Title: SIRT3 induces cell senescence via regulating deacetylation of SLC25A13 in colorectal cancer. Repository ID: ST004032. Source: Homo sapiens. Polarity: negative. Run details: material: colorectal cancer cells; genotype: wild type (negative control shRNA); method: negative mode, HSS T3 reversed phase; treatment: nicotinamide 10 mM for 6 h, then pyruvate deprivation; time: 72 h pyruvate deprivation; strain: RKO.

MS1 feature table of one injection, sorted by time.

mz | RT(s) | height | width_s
917.5590 | 699 | 7.9e5 | 4
328.2115 | 699 | 6.4e5 | 5
135.8928 | 699 | 4.2e5 | 10
550.2529 | 699 | 4.2e5 | 6
460.2015 | 699 | 3.6e5 | 5
746.4960 | 699 | 3.0e5 | 67
227.1997 | 699 | 2.7e5 | 10
128.0751 | 699 | 2.5e5 | 4
269.1300 | 700 | 1.3e6 | 86
136.8897 | 700 | 1.2e6 | 11
582.3024 | 700 | 1.1e6 | 6
518.2474 | 700 | 6.3e5 | 6
467.2835 | 700 | 4.3e5 | 4
558.2812 | 700 | 3.9e5 | 98
367.1565 | 700 | 3.6e5 | 7
502.2917 | 700 | 3.2e5 | 12
612.2212 | 700 | 3.0e5 | 4
822.5258 | 700 | 2.9e5 | 42
132.8983 | 700 | 1.8e5 | 10
452.3134 | 700 | 1.6e5 | 11
530.3229 | 701 | 7.3e5 | 22
601.3064 | 701 | 2.5e5 | 5
770.4954 | 701 | 2.0e5 | 12
89.5100 | 701 | 1.8e5 | 40
475.2639 | 701 | 8.5e5 | 11
314.1959 | 701 | 7.1e5 | 5
773.5115 | 701 | 3.4e5 | 41
462.2621 | 701 | 2.5e5 | 5
580.2326 | 701 | 2.3e5 | 12
548.2948 | 701 | 2.2e5 | 11
195.1373 | 702 | 9.5e5 | 4
267.2318 | 702 | 2.8e5 | 15
814.5930 | 702 | 1.9e5 | 16
111.0068 | 702 | 1.5e5 | 8
592.3592 | 703 | 1.3e6 | 19
610.2422 | 703 | 8.5e5 | 5
313.2370 | 703 | 6.9e5 | 20
528.2858 | 703 | 6.5e5 | 5
722.4930 | 703 | 5.8e5 | 56
551.3519 | 703 | 3.6e5 | 16
152.0446 | 703 | 2.1e5 | 15
283.2628 | 703 | 2.0e5 | 12
86.3953 | 703 | 1.6e5 | 21
712.4889 | 703 | 1.6e5 | 8
273.0909 | 704 | 9.3e5 | 4
799.5288 | 704 | 4.4e5 | 71
479.3319 | 704 | 2.9e5 | 19
643.3779 | 704 | 2.6e5 | 12
241.1431 | 704 | 1.6e5 | 5
584.2968 | 704 | 1.6e5 | 32
943.5745 | 705 | 6.1e5 | 11
550.3142 | 705 | 2.7e5 | 9
154.0491 | 705 | 1.5e5 | 8
518.2476 | 706 | 2.0e6 | 5
550.1855 | 706 | 1.3e6 | 6
901.5282 | 706 | 7.7e5 | 5
253.2153 | 706 | 6.1e5 | 14
525.3365 | 706 | 4.5e5 | 20
720.4786 | 706 | 3.4e5 | 22
543.3378 | 706 | 1.7e5 | 5
134.0453 | 707 | 2.0e6 | 59
550.3488 | 707 | 1.2e6 | 17
478.3280 | 707 | 9.8e5 | 22
642.3747 | 707 | 5.9e5 | 17
593.3625 | 707 | 4.9e5 | 19
632.3177 | 707 | 3.5e5 | 5
483.3166 | 707 | 3.0e5 | 5
466.2552 | 707 | 2.2e5 | 4
269.1746 | 707 | 2.0e5 | 5
117.0537 | 707 | 1.7e5 | 13
234.1485 | 707 | 1.6e5 | 4
255.1047 | 707 | 1.6e5 | 11
266.1021 | 708 | 7.7e5 | 5
438.2604 | 708 | 6.3e5 | 5
311.2214 | 708 | 5.9e5 | 11
454.2923 | 708 | 3.0e5 | 5
404.1484 | 708 | 2.7e5 | 10
93.0326 | 708 | 1.7e5 | 58
112.0385 | 708 | 1.6e5 | 29
215.1637 | 709 | 3.7e5 | 8
243.1951 | 709 | 3.1e5 | 5
313.1632 | 709 | 1.6e5 | 12
259.0963 | 710 | 1.7e6 | 6
1018.5944 | 710 | 1.9e5 | 7
327.2163 | 710 | 1.8e5 | 7
337.2371 | 710 | 1.8e5 | 19
610.2423 | 711 | 1.8e6 | 7
555.3031 | 711 | 7.5e5 | 7
576.2687 | 711 | 5.3e5 | 7
576.3395 | 711 | 3.0e5 | 7
414.3207 | 711 | 2.5e5 | 8
577.3232 | 711 | 2.5e5 | 5
528.2853 | 712 | 1.7e6 | 7
582.3384 | 712 | 4.3e5 | 6
339.1649 | 712 | 4.0e5 | 4
638.2372 | 712 | 3.9e5 | 8
554.3085 | 712 | 3.7e5 | 7
293.1598 | 712 | 3.7e5 | 4
134.5791 | 712 | 3.1e5 | 6
407.2187 | 712 | 2.1e5 | 5
